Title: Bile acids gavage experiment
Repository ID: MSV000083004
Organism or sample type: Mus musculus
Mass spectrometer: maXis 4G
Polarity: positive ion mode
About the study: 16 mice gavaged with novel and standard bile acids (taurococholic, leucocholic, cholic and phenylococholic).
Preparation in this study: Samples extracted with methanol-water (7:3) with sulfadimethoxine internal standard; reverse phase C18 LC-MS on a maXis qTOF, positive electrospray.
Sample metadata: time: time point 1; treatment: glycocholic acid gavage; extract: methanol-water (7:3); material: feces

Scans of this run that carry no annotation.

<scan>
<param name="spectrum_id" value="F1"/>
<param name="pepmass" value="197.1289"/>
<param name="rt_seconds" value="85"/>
<mass_to_charge>84.966 91.058 108.053 109.086 111.026 120.083 122.985 123.014 128.023 133.074 138.954 139.052 140.967 152.912 156.927 170.973 174.022 174.977 175.971 176.977 179.117 186.976 188.978 192.984 194.994</mass_to_charge>
<abundance>0.05 0.05 0.05 0.06 0.06 0.05 0.06 0.05 0.05 0.05 0.14 0.06 0.08 0.05 0.06 0.08 0.05 1.00 0.05 0.18 0.05 0.05 0.05 0.22 0.23</abundance>
</scan>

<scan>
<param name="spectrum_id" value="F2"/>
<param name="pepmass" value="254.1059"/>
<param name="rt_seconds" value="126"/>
<mass_to_charge>84.969 127.047 128.061 130.934 145.013 162.092 174.987 180.921 187.074 188.968 189.059 196.051 198.865 198.930 198.973 199.930 200.918 203.942 208.014 213.922 216.945 234.952 235.014 236.909 236.949 238.107</mass_to_charge>
<abundance>0.07 0.09 0.05 0.05 0.06 0.05 0.09 0.05 0.05 0.05 0.06 0.06 0.05 0.26 0.06 0.16 0.05 0.07 0.05 0.06 0.19 1.00 0.05 0.05 0.24 0.05</abundance>
</scan>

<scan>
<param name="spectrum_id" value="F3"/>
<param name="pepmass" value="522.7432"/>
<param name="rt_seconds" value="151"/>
<mass_to_charge>85.071 86.102 104.112 116.077 126.061 128.108 147.112 173.130 175.117 179.087 184.074 184.119 185.080 193.102 203.141 213.125 229.058 239.051 244.127 263.138 265.022 270.151 283.148 307.197 326.085 334.049 345.161 353.159 386.178 416.241 424.470 425.218 437.242 462.260 467.252 480.491</mass_to_charge>
<abundance>0.04 0.03 0.10 0.03 0.03 0.10 0.09 0.12 0.05 0.05 1.00 0.04 0.14 0.03 0.03 0.03 0.03 0.04 0.06 0.04 0.04 0.03 0.05 0.04 0.03 0.03 0.04 0.04 0.04 0.05 0.05 0.04 0.06 0.08 0.05 0.04</abundance>
</scan>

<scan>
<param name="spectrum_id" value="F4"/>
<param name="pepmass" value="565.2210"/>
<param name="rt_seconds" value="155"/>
<mass_to_charge>84.085 126.053 134.099 135.101 138.059 151.126 159.082 180.103 182.045 186.079 193.109 194.110 195.113 197.128 198.134 223.070 223.111 228.027 240.092 241.118 242.109 243.104 244.048 244.126 284.109 290.143 350.104 385.159 391.143 395.024 400.178 408.056 443.200 471.225 526.146 551.248</mass_to_charge>
<abundance>0.05 0.03 1.00 0.08 0.08 0.06 0.07 0.06 0.04 0.07 0.04 0.04 0.24 0.84 0.13 0.03 0.08 0.04 0.04 0.09 0.03 0.04 0.04 0.04 0.04 0.04 0.04 0.12 0.03 0.04 0.04 0.04 0.04 0.03 0.06 0.04</abundance>
</scan>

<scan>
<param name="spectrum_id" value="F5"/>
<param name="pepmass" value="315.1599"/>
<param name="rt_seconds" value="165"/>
<mass_to_charge>84.087 98.100 110.076 116.075 120.050 124.078 130.088 134.100 135.101 136.077 138.059 155.027 156.080 159.062 164.111 175.121 177.129 178.066 179.080 180.064 195.115 208.084 215.138 216.104 216.130 218.097 223.160 225.098 227.090 231.079 239.112 241.116 255.081 263.106 285.135 312.932</mass_to_charge>
<abundance>0.19 0.10 0.38 0.14 0.09 0.10 0.16 1.00 0.14 0.08 0.09 0.08 0.17 0.11 0.09 0.10 0.11 0.16 0.08 0.11 0.09 0.13 0.14 0.14 0.19 0.10 0.09 0.09 0.09 0.09 0.09 0.08 0.14 0.15 0.17 0.12</abundance>
</scan>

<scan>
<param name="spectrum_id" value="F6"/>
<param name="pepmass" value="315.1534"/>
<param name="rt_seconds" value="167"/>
<mass_to_charge>84.087 94.036 100.078 106.068 110.072 115.043 119.056 134.063 134.099 135.103 136.079 149.062 154.121 162.058 178.089 199.146 200.126 215.143 232.021 252.039 254.017</mass_to_charge>
<abundance>0.13 0.05 0.06 0.04 0.09 0.05 0.03 0.06 1.00 0.09 0.03 0.04 0.06 0.16 0.03 0.07 0.04 0.06 0.03 0.03 0.04</abundance>
</scan>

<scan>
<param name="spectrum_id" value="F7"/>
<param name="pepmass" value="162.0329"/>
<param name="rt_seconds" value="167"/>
<mass_to_charge>89.046 90.048 91.060 101.046 106.067 108.055 114.035 115.045 116.024 116.054 117.055 118.063 119.052 128.033 128.050 131.037 133.013 133.055 134.064 134.941 135.067 135.098 143.042 143.997 144.047 145.046 146.059</mass_to_charge>
<abundance>0.27 0.07 0.09 0.04 0.06 0.04 0.04 0.06 0.04 1.00 0.13 0.04 0.05 0.06 0.07 0.04 0.04 0.17 0.24 0.04 0.04 0.05 0.18 0.04 0.56 0.14 0.17</abundance>
</scan>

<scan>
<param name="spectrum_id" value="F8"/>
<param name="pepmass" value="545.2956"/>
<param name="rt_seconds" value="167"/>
<mass_to_charge>86.103 101.074 116.077 129.069 129.106 138.059 162.057 173.094 184.076 197.127 208.011 208.061 209.057 214.157 215.146 220.008 230.045 231.049 242.150 281.157 296.162 317.116 336.174 338.058 338.160 339.071 340.179 356.057 409.075 425.174 453.062 469.041 470.028 471.059 472.074 490.268</mass_to_charge>
<abundance>0.06 0.07 0.08 0.07 0.05 0.07 0.26 0.11 0.07 0.18 0.06 1.00 0.07 0.15 0.06 0.05 0.06 0.06 0.09 0.06 0.05 0.06 0.05 0.09 0.08 0.05 0.12 0.05 0.05 0.10 0.08 0.09 0.06 0.16 0.05 0.05</abundance>
</scan>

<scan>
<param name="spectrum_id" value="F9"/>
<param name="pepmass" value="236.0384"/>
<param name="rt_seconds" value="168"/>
<mass_to_charge>107.055 134.063 136.076 144.048 146.063 148.039 162.056 162.096 163.062 164.061 174.023 184.029 190.017 192.032 200.003 202.017 208.029 208.060 210.044 218.007 220.031 224.006 228.056</mass_to_charge>
<abundance>0.05 0.06 0.05 0.15 0.11 0.04 1.00 0.03 0.06 0.03 0.04 0.04 0.05 0.05 0.03 0.05 0.06 0.04 0.12 0.05 0.06 0.04 0.15</abundance>
</scan>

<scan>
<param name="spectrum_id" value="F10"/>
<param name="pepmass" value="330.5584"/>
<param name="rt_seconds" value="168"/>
<mass_to_charge>134.065 162.057 163.061 190.050 202.018 208.061 210.047 228.053 238.038 246.006 254.034 256.049 264.017 282.028 283.032 300.038</mass_to_charge>
<abundance>0.03 1.00 0.12 0.05 0.05 0.17 0.04 0.03 0.08 0.10 0.06 0.20 0.14 0.66 0.05 0.14</abundance>
</scan>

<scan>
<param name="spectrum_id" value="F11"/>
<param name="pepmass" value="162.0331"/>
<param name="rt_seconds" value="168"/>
<mass_to_charge>80.066 89.044 91.061 105.063 106.071 107.055 116.054 117.037 117.059 133.055 134.063 135.069 143.041 144.047 145.051 146.064 148.013 148.040 154.041</mass_to_charge>
<abundance>0.03 0.40 0.04 0.04 0.03 0.15 1.00 0.04 0.19 0.13 0.49 0.07 0.05 0.75 0.21 0.06 0.03 0.05 0.04</abundance>
</scan>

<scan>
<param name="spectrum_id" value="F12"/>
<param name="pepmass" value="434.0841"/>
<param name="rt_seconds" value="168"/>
<mass_to_charge>162.057 163.060 190.052 208.061 230.042 264.017 282.028 283.031 300.039</mass_to_charge>
<abundance>0.39 0.05 0.12 0.30 1.00 0.04 0.26 0.04 0.04</abundance>
</scan>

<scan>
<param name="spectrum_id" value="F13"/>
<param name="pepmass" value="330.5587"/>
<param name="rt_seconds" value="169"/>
<mass_to_charge>134.064 162.057 163.059 190.050 202.017 210.046 220.027 228.056 238.038 246.007 254.034 256.048 257.055 264.017 282.028 283.032 300.039</mass_to_charge>
<abundance>0.03 1.00 0.10 0.08 0.05 0.05 0.05 0.06 0.10 0.09 0.07 0.20 0.03 0.14 0.60 0.06 0.11</abundance>
</scan>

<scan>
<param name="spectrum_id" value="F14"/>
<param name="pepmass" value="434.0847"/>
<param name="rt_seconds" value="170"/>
<mass_to_charge>162.057 163.059 190.052 208.061 230.042 282.028 300.037</mass_to_charge>
<abundance>0.31 0.03 0.11 0.18 1.00 0.17 0.03</abundance>
</scan>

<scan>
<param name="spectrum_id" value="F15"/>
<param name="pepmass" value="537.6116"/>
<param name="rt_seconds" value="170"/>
<mass_to_charge>162.057 163.060 190.051 191.054 208.061 209.064 282.027 453.059 454.061 455.067 471.070 472.071</mass_to_charge>
<abundance>0.52 0.05 0.39 0.04 1.00 0.12 0.13 0.87 0.20 0.04 0.28 0.06</abundance>
</scan>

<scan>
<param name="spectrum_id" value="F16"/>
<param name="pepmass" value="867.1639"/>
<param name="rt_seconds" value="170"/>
<mass_to_charge>208.062 453.058 454.060 455.061 471.069 472.070</mass_to_charge>
<abundance>0.08 1.00 0.22 0.04 0.36 0.08</abundance>
</scan>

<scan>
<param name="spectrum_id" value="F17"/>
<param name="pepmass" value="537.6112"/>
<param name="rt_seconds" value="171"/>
<mass_to_charge>162.057 163.061 190.051 191.055 208.061 209.064 282.027 300.037 453.060 454.063 471.069 472.072</mass_to_charge>
<abundance>0.48 0.07 0.42 0.03 1.00 0.09 0.11 0.04 0.67 0.14 0.23 0.06</abundance>
</scan>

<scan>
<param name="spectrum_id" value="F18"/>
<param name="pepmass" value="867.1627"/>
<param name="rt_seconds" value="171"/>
<mass_to_charge>208.060 453.058 454.064 455.061 471.070 472.073</mass_to_charge>
<abundance>0.11 1.00 0.19 0.04 0.35 0.09</abundance>
</scan>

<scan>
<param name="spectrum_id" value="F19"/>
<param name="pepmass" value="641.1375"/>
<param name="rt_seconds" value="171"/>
<mass_to_charge>162.056 190.050 208.061 209.064 230.043 437.080 453.058 454.065 471.068 472.069</mass_to_charge>
<abundance>0.22 0.21 1.00 0.10 0.16 0.04 0.61 0.16 0.24 0.04</abundance>
</scan>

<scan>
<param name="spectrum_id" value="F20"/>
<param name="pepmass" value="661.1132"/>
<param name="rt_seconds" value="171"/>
<mass_to_charge>162.056 163.056 190.049 208.058 209.062 246.007 264.021 265.023 282.027 283.029 300.041 301.038 453.057 454.061 455.062 457.044 471.071 472.068</mass_to_charge>
<abundance>0.21 0.03 0.09 0.22 0.03 0.14 0.15 0.04 0.92 0.15 0.21 0.04 1.00 0.31 0.05 0.03 0.42 0.08</abundance>
</scan>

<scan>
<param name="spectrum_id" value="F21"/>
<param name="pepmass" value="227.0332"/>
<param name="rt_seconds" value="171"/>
<mass_to_charge>116.053 134.062 136.076 144.046 148.042 162.056 163.061 174.025 184.007 190.020 190.052 192.035 200.003 202.017 208.032 209.038 210.043 211.050 218.013 220.029</mass_to_charge>
<abundance>0.13 0.12 0.03 0.17 0.04 1.00 0.09 0.06 0.05 0.03 0.03 0.06 0.06 0.07 0.09 0.04 0.15 0.06 0.06 0.10</abundance>
</scan>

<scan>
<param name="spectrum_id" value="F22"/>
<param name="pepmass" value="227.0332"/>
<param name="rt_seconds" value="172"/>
<mass_to_charge>91.060 110.066 116.057 119.052 134.062 136.050 144.048 148.042 162.057 163.061 171.994 174.023 174.981 184.007 184.989 192.035 200.010 201.038 202.017 208.030 210.046 211.047 218.015 220.026</mass_to_charge>
<abundance>0.04 0.04 0.06 0.03 0.10 0.03 0.23 0.04 1.00 0.15 0.03 0.12 0.04 0.06 0.05 0.05 0.05 0.05 0.16 0.07 0.21 0.03 0.05 0.18</abundance>
</scan>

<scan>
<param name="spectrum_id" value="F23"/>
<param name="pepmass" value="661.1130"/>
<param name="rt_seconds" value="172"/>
<mass_to_charge>120.067 130.096 136.072 162.055 184.077 185.127 188.080 190.050 191.053 191.086 208.024 208.060 226.083 239.093 246.005 257.156 264.017 281.972 282.027 283.033 285.090 288.148 300.003 300.037 411.225 427.078 452.112 453.057 454.069 471.071 472.071 473.081 497.665 555.302 557.720 587.184</mass_to_charge>
<abundance>0.04 0.05 0.04 0.24 0.05 0.06 0.06 0.05 0.06 0.04 0.05 0.12 0.04 0.04 0.06 0.04 0.19 0.04 1.00 0.13 0.04 0.04 0.04 0.12 0.04 0.04 0.04 0.80 0.26 0.25 0.14 0.05 0.05 0.04 0.04 0.04</abundance>
</scan>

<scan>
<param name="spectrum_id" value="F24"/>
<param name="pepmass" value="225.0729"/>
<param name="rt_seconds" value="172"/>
<mass_to_charge>89.041 92.055 105.072 109.079 112.047 115.057 116.055 117.058 120.955 122.962 134.062 144.049 145.049 145.086 146.097 154.041 160.078 161.062 162.057 163.058 165.012 166.016 166.963 171.001 172.004 174.023 174.986 176.990 178.127 184.024 185.979 200.000 207.022 208.029 210.048 220.030</mass_to_charge>
<abundance>0.22 0.07 0.06 0.07 0.07 0.11 0.22 0.06 0.08 0.08 0.26 0.33 0.07 0.08 0.06 0.09 0.09 0.06 1.00 0.08 0.08 0.09 0.06 0.06 0.07 0.24 0.13 0.06 0.07 0.06 0.06 0.15 0.23 0.28 0.22 0.22</abundance>
</scan>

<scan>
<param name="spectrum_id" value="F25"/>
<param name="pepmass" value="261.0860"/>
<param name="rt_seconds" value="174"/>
<mass_to_charge>86.067 93.073 103.057 113.062 115.059 116.932 120.085 123.054 128.054 129.067 130.066 133.105 140.051 142.067 143.001 156.034 161.086 162.063 170.061 172.083 177.066 180.079 188.020 188.070 189.088 190.017 202.017 209.036 210.048 234.948 235.947 238.019 238.046 254.033 254.956 256.047</mass_to_charge>
<abundance>0.08 0.12 0.15 0.06 0.32 0.07 0.27 0.07 0.09 0.10 0.23 0.07 0.10 0.36 0.07 0.09 0.11 0.12 1.00 0.08 0.08 0.07 0.07 0.13 0.07 0.08 0.08 0.08 0.09 0.10 0.09 0.06 0.15 0.07 0.06 0.11</abundance>
</scan>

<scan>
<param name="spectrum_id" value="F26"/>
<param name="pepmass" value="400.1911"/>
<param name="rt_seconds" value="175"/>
<mass_to_charge>86.102 110.076 116.073 136.078 141.104 147.111 156.078 162.061 171.149 173.126 175.123 178.088 187.151 196.102 201.122 215.128 216.051 223.113 229.123 230.126 239.098 242.123 244.044 245.040 247.128 253.193 256.053 256.094 269.127 282.025 292.136 315.145 338.190 354.198 363.182 389.195</mass_to_charge>
<abundance>0.08 0.82 0.10 0.36 0.08 0.18 1.00 0.07 0.06 0.10 0.06 0.07 0.07 0.07 0.16 0.07 0.12 0.08 0.07 0.06 0.07 0.07 0.20 0.08 0.10 0.08 0.08 0.07 0.07 0.15 0.08 0.07 0.09 0.08 0.07 0.08</abundance>
</scan>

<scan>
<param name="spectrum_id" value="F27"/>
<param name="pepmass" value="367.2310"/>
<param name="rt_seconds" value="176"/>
<mass_to_charge>84.089 107.051 109.107 110.073 120.047 121.105 122.062 129.075 129.105 130.089 137.072 148.047 151.121 156.084 167.061 169.098 172.098 176.082 178.109 179.120 180.121 184.043 186.095 191.071 198.086 220.141 229.123 230.065 256.046 262.189 263.016 263.178 263.192 304.201 322.226 350.204</mass_to_charge>
<abundance>0.11 0.06 0.06 0.13 0.05 0.05 0.08 0.08 0.05 0.06 0.12 0.05 0.06 0.07 0.07 0.07 0.06 0.06 0.10 1.00 0.17 0.05 0.06 0.06 0.05 0.08 0.05 0.07 0.06 0.22 0.05 0.07 0.09 0.14 0.07 0.35</abundance>
</scan>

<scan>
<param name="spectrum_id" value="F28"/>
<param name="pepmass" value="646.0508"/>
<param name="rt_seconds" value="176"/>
<mass_to_charge>85.032 105.118 124.048 129.073 133.078 150.089 184.074 185.077 195.079 221.088 222.086 229.127 239.106 289.134 297.097 299.125 300.117 308.122 311.239 331.145 336.149 356.174 375.210 376.165 397.018 418.176 419.179 420.199 425.166 467.232 487.205 508.696 534.257 644.013 644.276 644.349</mass_to_charge>
<abundance>0.05 0.05 0.06 0.06 0.08 0.05 1.00 0.13 0.11 0.05 0.08 0.08 0.09 0.17 0.05 0.41 0.06 0.06 0.06 0.12 0.06 0.06 0.07 0.09 0.05 0.19 0.05 0.06 0.08 0.05 0.06 0.05 0.05 0.61 0.06 0.06</abundance>
</scan>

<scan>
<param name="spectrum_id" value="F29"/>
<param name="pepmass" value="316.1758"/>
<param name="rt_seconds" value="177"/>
<mass_to_charge>84.089 85.035 102.096 107.054 109.071 110.077 115.044 116.075 123.132 127.081 137.061 147.110 159.113 162.054 173.131 175.140 177.056 183.092 188.036 199.151 200.140 201.105 231.075 236.076 239.088 239.143 255.129 257.100 258.151 259.120 277.128 282.029 284.113 302.044 302.123 316.174</mass_to_charge>
<abundance>0.10 0.14 0.21 0.07 0.07 0.09 0.08 0.06 0.06 0.09 0.20 0.06 0.10 0.08 0.18 0.07 0.06 0.08 0.07 0.07 0.06 0.07 0.20 0.08 0.06 0.09 0.06 0.08 0.06 0.16 1.00 0.10 0.09 0.06 0.23 0.14</abundance>
</scan>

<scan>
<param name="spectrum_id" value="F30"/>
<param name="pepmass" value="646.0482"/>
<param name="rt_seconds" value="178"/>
<mass_to_charge>98.068 109.032 129.076 144.070 182.046 184.073 185.072 201.022 208.061 220.131 221.091 233.096 239.101 247.129 281.113 283.128 289.137 299.125 300.117 313.140 314.164 316.132 316.168 331.117 331.153 332.149 354.177 355.102 365.141 376.194 402.159 418.178 419.186 463.235 495.191 644.011</mass_to_charge>
<abundance>0.07 0.06 0.07 0.06 0.09 1.00 0.07 0.07 0.12 0.08 0.11 0.06 0.09 0.09 0.18 0.08 0.29 0.39 0.07 0.06 0.07 0.07 0.08 0.07 0.14 0.06 0.13 0.09 0.06 0.07 0.07 0.20 0.07 0.06 0.07 0.87</abundance>
</scan>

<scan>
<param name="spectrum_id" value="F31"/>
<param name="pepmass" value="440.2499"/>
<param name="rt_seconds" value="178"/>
<mass_to_charge>84.087 86.100 107.051 110.070 111.093 112.087 129.141 136.076 145.029 147.049 147.083 156.078 162.058 181.104 184.077 186.062 189.108 195.113 203.118 204.104 225.098 230.048 246.115 253.082 262.038 265.046 286.114 324.121 352.110 352.154 353.165 369.177 373.068 423.227 424.230 438.267</mass_to_charge>
<abundance>0.12 0.11 0.14 0.12 0.07 0.07 0.11 0.09 0.09 0.24 0.08 0.09 0.19 0.07 0.07 0.10 0.10 0.07 0.06 0.16 0.11 0.08 0.29 0.34 0.07 0.07 0.07 0.13 0.07 1.00 0.12 0.48 0.08 0.26 0.19 0.07</abundance>
</scan>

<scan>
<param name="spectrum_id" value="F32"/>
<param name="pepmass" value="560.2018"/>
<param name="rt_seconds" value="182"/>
<mass_to_charge>110.073 116.074 129.077 130.088 162.060 187.111 192.063 201.054 202.062 208.059 214.155 217.099 218.058 223.159 244.145 251.152 256.061 257.063 263.099 271.130 291.067 297.075 298.112 323.089 324.093 348.125 393.659 394.164 395.168 422.160 423.166 436.209 439.099 439.182 440.193 463.232</mass_to_charge>
<abundance>0.15 0.10 0.09 0.13 0.08 0.08 0.09 1.00 0.09 0.09 0.09 0.10 0.08 0.09 0.08 0.12 0.28 0.14 0.09 0.10 0.25 0.09 0.21 0.60 0.26 0.08 0.08 0.11 0.11 0.62 0.13 0.08 0.08 0.64 0.25 0.08</abundance>
</scan>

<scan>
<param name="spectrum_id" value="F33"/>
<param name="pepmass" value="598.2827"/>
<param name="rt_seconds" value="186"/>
<mass_to_charge>102.059 110.075 128.112 137.066 144.107 145.035 147.113 156.078 177.056 178.052 179.078 181.133 183.146 188.989 192.112 201.068 205.098 212.101 213.093 213.134 215.057 222.086 250.146 263.120 267.167 268.166 269.172 270.125 273.087 277.116 283.099 313.071 351.148 353.189 443.175 443.221</mass_to_charge>
<abundance>0.05 0.33 0.04 0.06 0.05 0.04 0.05 0.90 1.00 0.11 0.05 0.07 0.05 0.05 0.05 0.07 0.07 0.05 0.04 0.07 0.08 0.06 0.07 0.06 0.45 0.05 0.05 0.06 0.06 0.05 0.05 0.05 0.05 0.05 0.05 0.10</abundance>
</scan>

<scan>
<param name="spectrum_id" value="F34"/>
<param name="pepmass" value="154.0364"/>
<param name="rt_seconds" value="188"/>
<mass_to_charge>117.063 119.053 128.053 129.051 130.068 132.042 143.041 145.037 146.061</mass_to_charge>
<abundance>0.16 0.08 1.00 0.10 0.13 0.06 0.08 0.06 0.42</abundance>
</scan>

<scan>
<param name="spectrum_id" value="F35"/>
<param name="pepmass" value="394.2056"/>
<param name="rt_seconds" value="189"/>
<mass_to_charge>86.101 110.075 111.076 119.090 120.084 128.048 130.090 136.049 136.075 138.068 139.110 140.129 141.103 146.061 149.021 166.062 176.106 178.111 178.136 183.114 186.018 186.077 186.124 187.152 188.067 205.141 213.096 223.154 234.101 237.117 240.080 241.139 251.155 261.136 280.067 286.890</mass_to_charge>
<abundance>0.07 1.00 0.13 0.05 0.16 0.05 0.06 0.04 0.05 0.32 0.04 0.04 0.04 0.12 0.04 0.56 0.06 0.06 0.10 0.05 0.07 0.04 0.04 0.04 0.05 0.06 0.05 0.12 0.04 0.04 0.05 0.04 0.06 0.14 0.05 0.04</abundance>
</scan>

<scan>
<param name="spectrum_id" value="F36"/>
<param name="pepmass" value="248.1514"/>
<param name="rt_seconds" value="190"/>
<mass_to_charge>84.084 91.060 103.059 104.064 107.053 112.114 113.079 120.057 123.051 131.053 141.073 146.036 146.059 147.045 155.119 161.063 181.063 182.072 184.008 197.061 197.081 202.018 210.067 211.071 220.030 222.044 225.093 226.095 227.098 228.029 229.037 238.041 239.043 240.055 240.112 243.089</mass_to_charge>
<abundance>0.06 0.24 0.08 0.09 0.14 0.22 0.06 0.07 0.08 0.13 0.05 0.09 0.06 0.05 0.52 0.06 0.05 0.11 0.12 0.06 0.06 0.16 0.20 0.07 0.10 0.07 1.00 0.26 0.07 0.05 0.06 0.19 0.08 0.15 0.07 0.05</abundance>
</scan>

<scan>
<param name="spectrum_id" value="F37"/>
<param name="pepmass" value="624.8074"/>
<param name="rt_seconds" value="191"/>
<mass_to_charge>174.056 434.110 437.043 438.043 622.028 623.027</mass_to_charge>
<abundance>0.03 0.03 0.30 0.03 1.00 0.16</abundance>
</scan>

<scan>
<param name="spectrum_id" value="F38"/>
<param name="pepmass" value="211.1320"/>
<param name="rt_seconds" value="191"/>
<mass_to_charge>77.046 91.060 101.040 102.036 103.059 104.052 116.055 117.061 118.066 128.053 129.005 129.050 132.048 146.062 147.065 165.999 174.024 184.008 185.013 192.038 194.989 202.017 203.016</mass_to_charge>
<abundance>0.03 0.08 0.03 0.04 0.03 0.05 0.03 0.10 0.07 1.00 0.04 0.17 0.11 0.90 0.14 0.03 0.11 0.53 0.06 0.14 0.05 0.43 0.04</abundance>
</scan>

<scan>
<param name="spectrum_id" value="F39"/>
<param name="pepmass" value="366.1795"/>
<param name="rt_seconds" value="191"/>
<mass_to_charge>100.007 105.038 110.076 119.053 127.081 130.042 136.078 139.118 141.030 146.059 154.044 154.089 163.086 173.131 176.115 182.057 183.111 189.084 192.065 195.077 201.055 207.113 215.144 217.133 223.161 244.176 250.113 251.101 252.105 255.172 266.025 277.152 284.045 305.142 364.182 364.232</mass_to_charge>
<abundance>0.05 0.06 0.11 0.05 0.05 0.05 0.21 0.07 0.08 0.08 0.06 0.05 0.06 0.13 0.05 0.08 0.07 0.06 0.09 0.10 0.09 0.10 0.05 0.05 0.05 0.07 0.10 1.00 0.13 0.05 0.08 0.05 0.11 0.06 0.56 0.05</abundance>
</scan>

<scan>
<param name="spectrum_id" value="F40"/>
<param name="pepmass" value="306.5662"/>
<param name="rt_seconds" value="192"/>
<mass_to_charge>128.052 132.046 146.062 147.065 174.055 184.007 186.024 202.021 204.034 220.028 222.043 230.014 238.038 239.043 240.053 248.023 266.033 267.033 284.042</mass_to_charge>
<abundance>0.04 0.03 1.00 0.12 0.05 0.05 0.06 0.04 0.03 0.08 0.07 0.10 0.26 0.07 0.23 0.12 0.51 0.03 0.09</abundance>
</scan>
